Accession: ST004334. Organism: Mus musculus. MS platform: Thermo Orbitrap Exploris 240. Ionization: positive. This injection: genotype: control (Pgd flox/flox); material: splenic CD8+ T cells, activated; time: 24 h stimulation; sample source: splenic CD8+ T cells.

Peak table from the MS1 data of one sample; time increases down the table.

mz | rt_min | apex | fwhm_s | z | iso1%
128.958 | 15.30 | 1.9e5 | 7 | - | -
536.894 | 15.30 | 1.7e5 | 12 | - | -
226.979 | 15.30 | 1.1e5 | 14 | - | -
285.968 | 15.30 | 8.2e4 | 10 | - | -
482.830 | 15.30 | 6.3e4 | 5 | - | -
309.929 | 15.30 | 6.0e4 | 10 | - | -
366.892 | 15.30 | 6.0e4 | 7 | - | -
349.921 | 15.30 | 4.8e4 | 7 | - | -
317.916 | 15.31 | 1.0e5 | 13 | - | -
493.820 | 15.31 | 7.6e4 | 7 | - | -
128.947 | 15.31 | 5.6e4 | 8 | - | -
512.933 | 15.33 | 3.2e5 | 18 | - | -
266.897 | 15.33 | 1.8e5 | 17 | - | -
203.972 | 15.33 | 1.7e5 | 16 | - | -
227.657 | 15.33 | 1.5e5 | 12 | - | -
602.866 | 15.33 | 1.5e5 | 11 | - | -
406.968 | 15.33 | 1.4e5 | 13 | - | -
485.834 | 15.33 | 1.1e5 | 7 | - | -
421.861 | 15.33 | 9.9e4 | 6 | - | -
530.829 | 15.33 | 7.8e4 | 8 | - | -
620.819 | 15.33 | 7.4e4 | 5 | - | -
567.836 | 15.33 | 7.3e4 | 5 | - | -
206.055 | 15.33 | 7.0e4 | 16 | - | -
394.896 | 15.33 | 6.5e4 | 7 | - | -
522.842 | 15.33 | 6.3e4 | 7 | - | -
443.842 | 15.33 | 6.3e4 | 7 | - | -
250.942 | 15.33 | 6.1e4 | 7 | - | -
526.834 | 15.33 | 5.6e4 | 4 | - | -
226.998 | 15.33 | 4.9e4 | 6 | - | -
424.865 | 15.34 | 3.6e5 | 14 | - | -
486.865 | 15.34 | 1.9e5 | 15 | - | -
399.919 | 15.34 | 1.5e5 | 17 | - | -
413.874 | 15.34 | 1.4e5 | 10 | - | -
476.899 | 15.34 | 1.2e5 | 8 | - | -
498.881 | 15.34 | 1.1e5 | 11 | - | -
292.948 | 15.34 | 1.0e5 | 8 | - | -
473.853 | 15.34 | 9.5e4 | 8 | - | -
474.843 | 15.34 | 8.3e4 | 8 | - | -
618.897 | 15.34 | 7.0e4 | 7 | - | -
496.901 | 15.36 | 5.2e5 | 15 | - | -
392.916 | 15.36 | 3.7e5 | 14 | - | -
578.905 | 15.36 | 3.7e5 | 17 | - | -
556.923 | 15.36 | 2.0e5 | 18 | - | -
418.892 | 15.36 | 1.6e5 | 14 | - | -
490.893 | 15.36 | 1.5e5 | 10 | - | -
558.902 | 15.36 | 1.3e5 | 11 | - | -
570.848 | 15.36 | 1.1e5 | 8 | - | -
484.921 | 15.36 | 1.0e5 | 6 | - | -
537.903 | 15.36 | 9.3e4 | 7 | - | -
488.914 | 15.38 | 4.7e5 | 21 | - | -
402.883 | 15.38 | 3.6e5 | 15 | - | -
660.908 | 15.38 | 2.7e5 | 21 | - | -
474.920 | 15.38 | 2.0e5 | 15 | - | -
380.901 | 15.38 | 2.0e5 | 13 | - | -
542.886 | 15.38 | 1.6e5 | 11 | - | -
512.875 | 15.38 | 1.6e5 | 20 | - | -
501.885 | 15.38 | 1.6e5 | 14 | - | -
461.872 | 15.38 | 1.4e5 | 9 | - | -
662.888 | 15.38 | 1.1e5 | 11 | - | -
549.883 | 15.38 | 1.1e5 | 6 | - | -
374.880 | 15.38 | 9.1e4 | 9 | - | -
640.905 | 15.38 | 8.9e4 | 6 | - | -
568.868 | 15.38 | 7.7e4 | 4 | - | -
534.941 | 15.38 | 6.9e4 | 7 | - | -
547.869 | 15.39 | 2.4e5 | 25 | - | -
553.877 | 15.39 | 1.7e5 | 11 | - | -
638.926 | 15.39 | 1.7e5 | 13 | - | -
566.889 | 15.39 | 1.6e5 | 25 | - | -
594.879 | 15.39 | 1.5e5 | 18 | - | -
525.922 | 15.39 | 1.4e5 | 8 | - | -
528.849 | 15.39 | 1.3e5 | 17 | - | -
543.875 | 15.39 | 1.1e5 | 6 | - | -
502.874 | 15.39 | 9.9e4 | 6 | - | -
554.943 | 15.41 | 6.5e5 | 20 | 1 | 14
506.868 | 15.41 | 2.1e5 | 22 | - | -
454.875 | 15.41 | 1.8e5 | 12 | - | -
571.418 | 15.41 | 1.2e5 | 8 | - | -
250.958 | 15.41 | 1.2e5 | 14 | - | -
532.962 | 15.41 | 1.2e5 | 12 | - | -
710.893 | 15.41 | 1.2e5 | 8 | - | -
488.972 | 15.41 | 1.1e5 | 9 | - | -
419.882 | 15.41 | 1.0e5 | 9 | - | -
186.990 | 15.42 | 6.5e5 | 13 | - | -
529.916 | 15.42 | 4.1e5 | 17 | - | -
186.988 | 15.42 | 3.0e5 | 12 | - | -
447.913 | 15.42 | 2.8e5 | 17 | - | -
554.867 | 15.42 | 2.3e5 | 11 | - | -
435.932 | 15.42 | 1.9e5 | 16 | - | -
412.884 | 15.42 | 1.6e5 | 11 | - | -
650.872 | 15.42 | 1.5e5 | 13 | - | -
466.856 | 15.42 | 1.3e5 | 10 | - | -
594.936 | 15.42 | 1.3e5 | 16 | - | -
652.846 | 15.42 | 1.2e5 | 12 | - | -
489.415 | 15.42 | 1.1e5 | 10 | - | -
824.914 | 15.42 | 1.1e5 | 8 | - | -
378.921 | 15.44 | 4.6e5 | 34 | - | -
636.947 | 15.44 | 4.0e5 | 23 | - | -
500.895 | 15.44 | 3.8e5 | 15 | - | -
718.950 | 15.44 | 2.7e5 | 28 | - | -
292.951 | 15.44 | 2.2e5 | 7 | - | -
